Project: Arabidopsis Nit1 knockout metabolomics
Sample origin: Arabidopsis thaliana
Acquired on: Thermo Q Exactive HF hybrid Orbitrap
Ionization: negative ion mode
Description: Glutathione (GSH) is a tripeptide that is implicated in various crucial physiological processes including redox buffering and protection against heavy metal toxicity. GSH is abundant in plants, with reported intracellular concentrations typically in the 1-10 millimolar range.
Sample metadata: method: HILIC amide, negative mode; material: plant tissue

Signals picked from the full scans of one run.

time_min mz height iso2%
4.70 390.036 4.2e5 -
4.70 373.022 3.9e5 -
4.70 174.016 3.9e5 -
4.70 315.003 3.8e5 -
4.70 130.997 3.7e5 -
4.70 240.996 3.4e5 -
4.70 166.995 3.4e5 -
4.70 154.014 3.0e5 -
4.70 86.758 3.0e5 -
4.70 303.036 3.0e5 -
4.70 91.259 2.5e5 -
4.71 385.151 2.0e6 -
4.71 124.987 1.7e6 -
4.71 73.028 1.6e6 -
4.71 87.007 1.4e6 -
4.71 145.002 9.3e5 -
4.71 127.003 6.9e5 -
4.71 170.993 5.4e5 -
4.71 189.003 3.4e5 -
4.71 60.992 2.9e5 -
4.72 68.997 4.1e5 -
4.72 67.018 3.6e5 -
4.72 133.013 2.7e5 -
4.72 330.083 1.3e6 -
4.72 130.050 1.1e6 -
4.72 304.068 1.1e6 -
4.72 322.078 9.0e5 -
4.72 325.114 8.8e5 -
4.72 100.932 8.7e5 -
4.72 155.034 8.4e5 -
4.72 384.050 7.6e5 -
4.72 414.104 7.4e5 -
4.72 545.131 6.9e5 -
4.72 400.945 6.6e5 -
4.72 245.007 5.9e5 -
4.72 122.024 5.9e5 -
4.72 176.027 5.8e5 -
4.72 367.041 5.8e5 -
4.72 357.119 5.6e5 -
4.72 284.078 5.1e5 -
4.72 146.017 4.7e5 -
4.72 63.505 4.7e5 -
4.72 88.039 3.3e5 -
4.72 396.094 3.1e5 -
4.72 185.008 3.1e5 -
4.72 320.054 3.0e5 -
4.72 154.998 2.8e5 -
4.72 193.023 2.7e5 -
4.72 255.013 2.6e5 -
4.72 209.989 2.6e5 -
4.73 91.002 1.7e6 -
4.73 173.018 7.4e5 -
4.73 116.927 5.7e5 -
4.73 359.099 3.7e5 -
4.73 259.119 3.0e5 -
4.73 254.092 2.6e5 -
4.74 281.088 1.6e6 -
4.74 172.999 4.7e5 -
4.74 172.965 3.5e5 -
4.74 226.931 2.8e5 -
4.75 521.203 6.7e5 -
4.76 237.040 3.5e6 -
4.76 115.069 1.4e6 -
4.77 347.098 3.7e5 -
4.77 71.013 3.5e6 -
4.77 430.121 5.9e5 -
4.77 399.094 4.4e5 -
4.77 305.088 4.2e5 -
4.77 301.093 3.3e5 -
4.77 301.056 2.7e5 -
4.78 103.002 4.0e6 -
4.78 122.975 2.2e6 -
4.78 96.959 1.1e6 -
4.78 458.152 3.8e5 -
4.79 222.077 1.3e6 -
4.79 74.990 5.9e5 -
4.79 195.033 4.4e5 -
4.80 345.119 2.9e5 -
4.80 164.001 2.7e5 -
4.80 179.038 2.5e5 -
4.80 243.062 2.3e6 -
4.80 289.068 1.1e6 -
4.80 119.027 8.5e5 -
4.80 119.030 4.4e5 -
4.80 162.838 4.3e5 -
4.80 560.071 3.3e5 -
4.80 565.193 3.2e5 -
4.80 283.086 3.1e5 -
4.80 379.125 2.6e5 -
4.81 194.996 1.1e6 -
4.81 351.861 9.9e5 93
4.81 317.882 5.2e5 -
4.81 160.841 5.0e5 -
4.81 480.101 4.7e5 -
4.81 625.215 3.2e5 -
4.81 134.894 3.1e5 -
4.81 355.855 3.0e5 -
4.82 96.959 2.1e6 -
4.82 197.807 1.2e6 -
4.82 315.885 9.1e5 -
4.82 195.810 9.0e5 -
4.82 199.804 5.2e5 -
4.82 179.055 4.5e5 -
4.82 149.045 3.4e5 -
4.82 312.095 2.9e5 -
4.83 556.066 1.0e6 20
4.83 189.857 6.2e5 -
4.83 187.860 9.7e5 -
4.83 214.880 7.4e5 -
4.83 393.177 2.7e5 -
4.84 212.075 3.7e6 -
4.84 241.899 2.8e5 -
4.85 194.103 2.0e6 -
4.85 101.023 1.2e6 -
4.86 103.002 3.3e6 -
4.86 145.013 2.2e6 -
4.86 132.867 1.4e6 -
4.86 272.026 3.2e5 -
4.87 385.151 3.3e6 5
4.87 100.003 1.1e6 -
4.87 134.864 8.9e5 -
4.87 381.083 4.5e5 -
4.87 399.093 3.9e5 -
4.87 136.862 3.7e5 -
4.88 444.137 1.2e6 -
4.90 115.002 2.1e6 -
4.90 72.992 6.8e5 -
4.90 311.135 1.7e6 -
4.90 335.135 4.5e5 -
4.92 161.968 9.5e5 -
4.92 91.002 1.8e6 -
4.93 103.002 2.3e6 -
4.93 105.018 6.4e5 -
4.93 112.050 2.6e5 -
4.94 71.012 3.6e6 -
4.94 115.002 3.5e6 -
4.94 551.178 3.5e6 5
4.94 352.104 9.7e5 -
4.94 100.003 9.2e5 -
4.94 614.173 4.5e5 -
4.94 219.029 3.9e5 -
4.94 447.078 3.2e5 -
4.96 239.077 3.2e6 1
4.96 427.052 3.2e5 -
4.97 469.081 1.3e6 -
4.97 640.153 6.3e5 -
4.97 767.169 4.8e5 -
4.97 281.070 2.8e5 -
4.97 581.189 2.7e5 -
4.98 161.008 4.1e6 1
4.98 381.031 9.8e5 -
4.98 165.076 5.1e5 -
4.98 139.050 4.3e5 -
4.98 139.006 3.9e5 -
4.98 623.163 3.5e5 -
4.99 351.980 5.9e5 -
4.99 162.971 4.8e5 -
5.00 163.964 1.0e6 -
5.00 430.121 5.4e5 -
5.01 224.023 4.3e6 5
5.01 416.106 2.6e6 9
5.01 414.035 1.4e6 -
5.01 96.959 8.4e5 -
5.01 335.985 6.2e5 -
5.01 139.006 5.6e5 -
5.01 329.019 5.2e5 -
5.01 288.930 5.0e5 -
5.01 163.024 4.6e5 -
5.01 291.072 3.9e5 -
5.01 324.945 3.6e5 -
5.01 173.045 2.7e5 -
5.01 341.996 2.5e5 -
5.02 100.932 5.7e5 -
5.02 194.103 2.5e6 -
5.03 119.027 1.1e6 -
5.03 119.030 5.7e5 -
5.03 480.101 5.2e5 -
5.03 542.050 3.7e5 -
5.03 625.214 3.6e5 -
5.03 309.119 2.8e5 -
5.03 98.955 2.5e5 -
5.04 111.008 3.0e6 -
5.04 556.066 1.6e6 19
5.05 96.959 2.4e6 -
5.05 197.807 1.0e6 -
5.05 195.810 8.2e5 -
5.05 199.804 5.1e5 -
5.05 132.867 4.3e5 -
5.05 389.124 3.3e5 -
5.05 234.099 2.9e5 -
5.06 215.092 3.4e5 -
5.06 355.104 2.6e5 -
5.07 181.013 3.8e6 -
5.08 551.178 3.1e6 7
5.08 83.013 8.5e5 -
5.08 614.173 5.9e5 -
5.08 100.003 8.1e5 -
5.08 115.002 7.0e5 -
5.08 89.023 5.9e5 -
5.09 72.992 6.1e5 -
